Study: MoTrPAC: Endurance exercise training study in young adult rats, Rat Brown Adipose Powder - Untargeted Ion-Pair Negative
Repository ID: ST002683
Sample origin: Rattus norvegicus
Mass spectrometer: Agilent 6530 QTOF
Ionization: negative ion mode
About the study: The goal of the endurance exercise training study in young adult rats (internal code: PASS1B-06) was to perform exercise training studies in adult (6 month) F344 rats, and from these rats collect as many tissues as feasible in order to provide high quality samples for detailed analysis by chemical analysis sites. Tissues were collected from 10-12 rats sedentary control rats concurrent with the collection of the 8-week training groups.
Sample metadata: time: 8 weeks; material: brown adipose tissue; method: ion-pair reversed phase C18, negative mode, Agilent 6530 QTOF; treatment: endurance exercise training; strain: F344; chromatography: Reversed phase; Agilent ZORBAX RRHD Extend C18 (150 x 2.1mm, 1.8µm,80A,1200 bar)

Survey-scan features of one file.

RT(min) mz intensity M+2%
14.23 1129.004 3.3e3 -
14.23 1135.009 3.3e3 -
14.23 1191.009 3.2e3 -
14.23 1064.019 3.2e3 -
14.23 1145.008 3.1e3 -
14.23 1099.001 3.0e3 -
14.23 1020.992 2.9e3 -
14.23 1022.996 2.8e3 -
14.23 1036.995 2.8e3 -
14.23 1064.994 2.8e3 -
14.23 671.229 2.7e3 -
14.23 1014.992 2.7e3 -
14.23 1040.995 2.6e3 -
14.23 415.335 2.6e3 -
14.23 974.993 2.5e3 -
14.23 1006.013 2.4e3 -
14.23 1060.015 2.4e3 -
14.25 953.002 4.9e3 -
14.25 1149.004 3.3e3 -
14.25 1155.004 3.3e3 -
14.25 1106.999 3.2e3 -
14.25 1162.016 3.1e3 -
14.25 1124.012 3.1e3 -
14.25 1126.008 3.1e3 -
14.25 1102.019 2.7e3 -
14.25 1178.012 2.7e3 -
14.25 1063.010 2.7e3 -
14.25 1010.012 2.6e3 -
14.25 1044.999 2.5e3 -
14.25 942.005 2.3e3 85
14.25 972.991 2.2e3 -
14.27 1193.002 3.5e3 -
14.27 1179.002 3.5e3 97
14.27 1195.011 3.4e3 99
14.27 1111.002 3.4e3 -
14.27 1132.999 3.3e3 -
14.27 1066.996 3.3e3 93
14.27 1028.992 3.2e3 -
14.27 1157.003 3.1e3 -
14.27 1174.007 3.1e3 -
14.27 1070.996 3.0e3 -
14.27 1080.998 2.9e3 -
14.27 1158.028 2.9e3 -
14.27 1056.999 2.8e3 -
14.27 1052.997 2.6e3 -
14.27 1032.997 2.5e3 -
14.27 100.930 2.4e3 -
14.28 484.257 4.7e3 -
14.28 992.257 4.2e3 -
14.28 1144.013 3.7e3 -
14.28 1124.006 3.5e3 -
14.28 1088.009 3.5e3 -
14.28 1185.004 3.4e3 -
14.28 1058.005 3.2e3 -
14.28 1187.003 3.2e3 91
14.28 1093.006 3.1e3 -
14.28 1082.997 3.0e3 -
14.28 1100.007 2.9e3 -
14.28 1010.993 2.9e3 -
14.28 686.179 2.9e3 -
14.28 1112.998 2.9e3 -
14.28 1042.002 2.9e3 80
14.28 516.232 2.9e3 -
14.28 1172.009 2.8e3 -
14.28 941.099 2.7e3 -
14.28 1087.001 2.7e3 -
14.28 1168.026 2.6e3 -
14.28 1016.998 2.5e3 92
14.28 1008.991 2.5e3 -
14.28 965.999 2.4e3 -
14.28 1106.019 2.4e3 -
14.28 295.215 2.4e3 -
14.28 976.983 2.2e3 -
14.28 924.983 2.2e3 -
14.30 434.269 6.1e3 -
14.30 1122.975 4.8e3 -
14.30 1150.016 3.6e3 87
14.30 1159.000 3.3e3 -
14.30 1166.011 3.3e3 -
14.30 1137.002 3.3e3 -
14.30 1131.000 3.3e3 -
14.30 1135.001 3.1e3 -
14.30 1108.996 3.0e3 -
14.30 1088.993 3.0e3 -
14.30 1074.994 2.9e3 -
14.30 1061.006 2.8e3 -
14.30 991.991 2.5e3 -
14.30 1046.993 2.5e3 -
14.30 970.001 2.5e3 -
14.30 994.991 2.4e3 -
14.30 954.003 2.4e3 -
14.30 954.212 2.3e3 -
14.30 542.291 2.2e3 -
14.32 456.289 4.0e3 -
14.32 1130.012 3.3e3 -
14.32 494.309 3.3e3 -
14.32 1143.000 3.2e3 -
14.32 1183.000 3.0e3 -
14.32 1116.011 3.0e3 -
14.32 1178.021 3.0e3 -
14.32 1003.999 2.9e3 94
14.32 1118.009 2.8e3 -
14.32 1062.994 2.8e3 -
14.32 1096.998 2.6e3 -
14.32 1036.010 2.5e3 -
14.32 1050.013 2.5e3 -
14.32 115.918 2.4e3 -
14.32 1024.991 2.3e3 -
14.33 231.934 7.2e3 -
14.33 266.201 4.4e3 -
14.33 280.148 3.8e3 -
14.33 1166.997 3.6e3 -
14.33 527.294 3.5e3 -
14.33 1085.001 3.5e3 -
14.33 1142.010 3.5e3 -
14.33 1034.001 3.4e3 -
14.33 1156.009 3.3e3 93
14.33 329.193 3.2e3 -
14.33 1040.002 3.2e3 -
14.33 1182.019 3.1e3 -
14.33 1066.004 3.1e3 -
14.33 1175.000 3.1e3 -
14.33 1050.997 3.0e3 -
14.33 1146.014 3.0e3 -
14.33 1056.005 2.9e3 -
14.33 1074.006 2.9e3 -
14.33 1104.008 2.8e3 -
14.33 1094.996 2.7e3 -
14.33 1044.986 2.6e3 -
14.33 1077.006 2.6e3 -
14.33 1012.001 2.6e3 -
14.33 143.986 2.4e3 -
14.33 987.997 2.4e3 -
14.33 1026.987 2.3e3 -
14.33 951.996 2.3e3 -
14.33 998.990 2.2e3 -
14.33 996.984 2.2e3 -
14.35 1110.008 3.2e3 -
14.35 1090.008 3.1e3 -
14.35 1102.005 3.0e3 -
14.35 1028.003 3.0e3 -
14.35 1078.006 2.9e3 -
14.35 1112.010 2.9e3 -
14.35 1198.018 2.9e3 -
14.35 1082.009 2.8e3 -
14.35 1156.018 2.8e3 110
14.35 981.997 2.7e3 -
14.35 1030.003 2.7e3 108
14.35 1020.002 2.5e3 -
14.35 1048.990 2.5e3 -
14.35 973.997 2.4e3 -
14.35 1012.989 2.3e3 -
14.35 955.996 2.2e3 -
14.37 389.294 5.7e3 -
14.37 972.232 4.2e3 -
14.37 744.923 4.2e3 -
14.37 1114.010 3.0e3 -
14.37 1169.004 2.9e3 -
14.37 1080.014 2.8e3 -
14.37 1044.001 2.8e3 -
14.37 1016.003 2.8e3 -
14.37 1138.012 2.8e3 -
14.37 959.998 2.5e3 -
14.37 992.993 2.5e3 -
14.37 985.999 2.4e3 -
14.37 573.295 2.2e3 -
14.37 939.999 2.2e3 -
14.38 435.086 6.0e3 -
14.38 520.060 4.8e3 -
14.38 605.034 4.3e3 -
14.38 774.983 4.1e3 -
14.38 538.278 3.3e3 -
14.38 1148.012 3.2e3 -
14.38 1080.001 3.2e3 -
14.38 1140.012 3.0e3 -
14.38 1134.008 2.9e3 -
14.38 560.257 2.9e3 -
14.38 1136.013 2.9e3 -
14.38 995.989 2.4e3 -
14.40 567.295 4.7e3 -
14.40 690.009 3.5e3 -
14.40 1062.005 3.2e3 -
14.40 1190.014 3.1e3 -
14.40 1164.015 3.1e3 -
14.40 307.145 3.0e3 -
14.40 1174.011 3.0e3 -
14.40 1076.014 2.9e3 -
14.40 1029.000 2.6e3 -
14.40 1000.005 2.4e3 -
14.40 967.991 2.2e3 -
14.40 961.996 2.2e3 -
14.42 440.142 4.6e3 -
14.42 1186.015 3.1e3 -
14.42 1094.014 3.0e3 -
14.42 1054.007 3.0e3 -
14.42 1086.010 2.9e3 -
14.42 1106.007 2.9e3 -
14.42 1022.003 2.8e3 -
14.42 300.143 2.8e3 -
14.42 995.997 2.7e3 -
14.42 975.999 2.6e3 -
14.42 384.117 2.2e3 -
14.43 891.964 9.5e3 -
14.43 309.142 5.7e3 -
14.43 1120.018 3.3e3 -
14.43 1092.008 3.1e3 -
14.43 1007.999 3.1e3 -
14.43 1128.007 3.1e3 -
14.43 1122.013 3.0e3 -
14.43 1192.010 2.9e3 -
14.43 997.999 2.9e3 -
14.43 444.389 2.8e3 -
14.43 1026.001 2.8e3 -
14.43 958.001 2.7e3 -
14.43 977.998 2.6e3 -
14.43 360.134 2.4e3 -
14.45 948.238 8.5e3 17
14.45 976.941 8.0e3 -
14.45 520.269 7.7e3 -
14.45 1061.913 6.1e3 -
14.45 354.211 6.0e3 -
14.45 450.338 5.8e3 -
14.45 572.288 5.4e3 -
14.45 1194.012 3.4e3 -
14.45 1172.011 3.1e3 -
14.45 1168.012 3.0e3 -
14.45 648.313 2.9e3 -
14.45 1009.997 2.8e3 -
14.45 542.251 2.7e3 -
14.45 970.221 2.6e3 -
14.45 1000.987 2.4e3 -
14.45 933.994 2.3e3 -
14.47 503.362 8.5e3 -
14.47 617.272 8.5e3 -
14.47 787.220 6.8e3 36
14.47 702.247 6.5e3 -
14.47 595.291 5.7e3 -
14.47 379.142 5.1e3 -
14.47 1042.142 5.1e3 -
14.47 957.168 4.9e3 -
14.47 1127.116 3.8e3 -
14.47 1046.007 3.2e3 -
14.47 251.193 2.8e3 -
14.47 1102.014 2.8e3 -
14.47 993.994 2.4e3 -
14.48 806.987 1.2e4 21
14.48 872.195 5.9e3 -
14.48 1146.885 5.1e3 -
14.48 496.292 4.0e3 -
14.48 1060.003 3.2e3 -
14.48 1184.019 2.9e3 -
14.48 570.307 2.2e3 -
14.50 472.321 5.0e3 -
14.50 1176.016 3.1e3 -
14.50 1013.999 2.8e3 -
14.50 1001.993 2.5e3 -
14.52 494.276 4.1e3 -
14.52 406.137 4.0e3 -
14.52 1024.001 3.1e3 -
14.52 1051.996 2.5e3 -
14.52 915.990 2.4e3 -
14.53 915.999 3.7e3 -
14.53 291.188 3.2e3 -
14.53 1146.994 2.3e3 -
14.55 388.233 7.6e3 -
14.55 911.739 6.6e3 -
14.55 990.002 2.7e3 -
14.55 1180.020 2.6e3 -
14.55 919.999 2.3e3 -
14.55 1110.015 2.2e3 -
14.57 1044.296 5.6e3 -
14.57 283.253 2.6e3 -
14.57 868.037 2.5e3 -
14.57 498.321 2.2e3 -
14.58 611.363 8.4e3 -
14.58 683.240 8.3e3 -
14.58 283.231 5.2e3 -
14.58 581.314 5.0e3 -
14.58 853.186 3.1e3 -
14.58 696.337 2.3e3 -
14.58 949.992 2.2e3 -
14.60 529.316 1.0e4 -
14.60 683.235 7.6e3 -
14.60 990.965 6.1e3 -
14.60 1075.944 4.0e3 -
14.60 1160.915 3.9e3 -
14.60 906.984 2.3e3 -
14.62 688.206 3.8e3 -
14.62 773.180 3.6e3 -
14.62 974.262 3.1e3 -
14.62 937.379 2.2e3 -
14.63 745.448 1.1e4 -
14.63 227.196 8.7e3 -
14.63 505.331 7.6e3 -
14.63 518.255 7.2e3 -
14.63 767.430 5.1e3 -
14.63 543.355 4.7e3 -
14.63 754.503 4.5e3 -
14.63 844.926 4.5e3 -
14.63 141.013 3.0e3 -
14.63 527.313 2.9e3 -
14.63 602.320 2.6e3 -
14.63 902.238 2.6e3 -
14.63 776.484 2.6e3 -
14.65 577.362 1.0e4 -
14.65 393.161 9.9e3 -
14.65 557.414 7.5e3 -
14.65 280.154 5.7e3 -
14.65 293.172 4.1e3 -
14.65 374.155 3.8e3 -
14.65 554.440 3.0e3 -
14.65 565.318 2.5e3 -
14.65 1065.439 2.2e3 -
14.67 130.940 1.0e4 -
14.67 979.994 9.7e3 -
14.67 905.987 7.9e3 -
14.67 432.297 4.8e3 -
14.67 1155.161 4.1e3 -
14.67 1075.957 4.1e3 -
14.67 429.323 2.3e3 -
14.67 478.137 2.3e3 -
14.67 1093.997 2.2e3 -
14.68 900.236 1.1e4 -
14.68 821.012 9.6e3 -
14.68 423.218 8.8e3 -
14.68 808.577 8.6e3 40
14.68 985.213 8.5e3 -
14.68 323.164 6.2e3 -
14.68 734.394 5.6e3 -
14.68 685.415 4.1e3 -
14.68 570.314 2.4e3 -
14.68 1042.009 2.3e3 -
14.68 907.992 2.2e3 -
14.70 824.533 6.3e3 29
14.70 1070.188 6.1e3 26
14.70 544.262 4.5e3 -
14.70 489.351 3.9e3 -
14.70 1064.435 3.8e3 -
14.70 752.478 3.5e3 -
14.70 494.318 3.5e3 -
14.70 1020.306 3.2e3 -
14.70 979.461 3.1e3 -
14.70 283.257 2.7e3 -
14.70 360.214 2.5e3 -
14.70 1149.411 2.4e3 -
14.72 397.216 1.2e4 -
14.72 1000.281 7.2e3 -
14.72 600.316 2.8e3 -
14.72 394.166 2.6e3 -
14.72 637.345 2.2e3 -
14.73 643.272 1.0e4 -
14.73 494.284 3.9e3 -
14.73 475.333 2.9e3 -
14.73 618.325 2.5e3 -
14.78 568.355 4.9e3 -
14.78 894.945 4.8e3 -
14.78 489.365 4.8e3 -
14.78 494.331 3.2e3 -
14.78 1081.717 2.3e3 -
14.80 486.876 8.3e3 -
14.80 401.899 6.5e3 -
14.80 656.832 6.3e3 -
14.80 653.245 5.9e3 -
14.80 741.808 4.9e3 -
14.80 896.339 4.7e3 -
14.80 826.786 4.5e3 -
14.80 132.924 4.0e3 -
14.80 850.221 3.8e3 -
14.80 996.742 2.9e3 -
14.80 911.765 2.8e3 -
14.82 557.426 7.9e3 -
14.82 434.238 6.2e3 -
14.82 561.357 3.4e3 -
14.82 640.251 3.2e3 -
14.82 629.247 3.0e3 -
14.82 382.131 2.5e3 -
14.82 546.294 2.2e3 -
14.83 920.026 4.7e3 -
14.83 1005.005 4.2e3 -
14.83 829.296 3.0e3 -
14.83 352.245 2.2e3 -
14.85 663.293 1.1e4 -
14.85 535.241 4.3e3 -
14.85 605.246 3.8e3 -
14.85 554.301 2.7e3 -
14.85 616.253 2.6e3 -
14.85 637.361 2.5e3 -
14.87 665.094 1.2e4 13
14.87 603.350 9.7e3 -
14.87 552.332 8.7e3 -
14.87 826.469 7.8e3 -
14.87 645.308 5.9e3 -
14.87 556.308 5.7e3 -
14.87 471.214 5.3e3 -
14.87 592.303 4.8e3 -
14.87 378.157 4.5e3 -
14.87 848.453 4.5e3 -
14.87 640.281 2.6e3 -
14.87 818.498 2.6e3 -
14.87 925.165 2.4e3 -
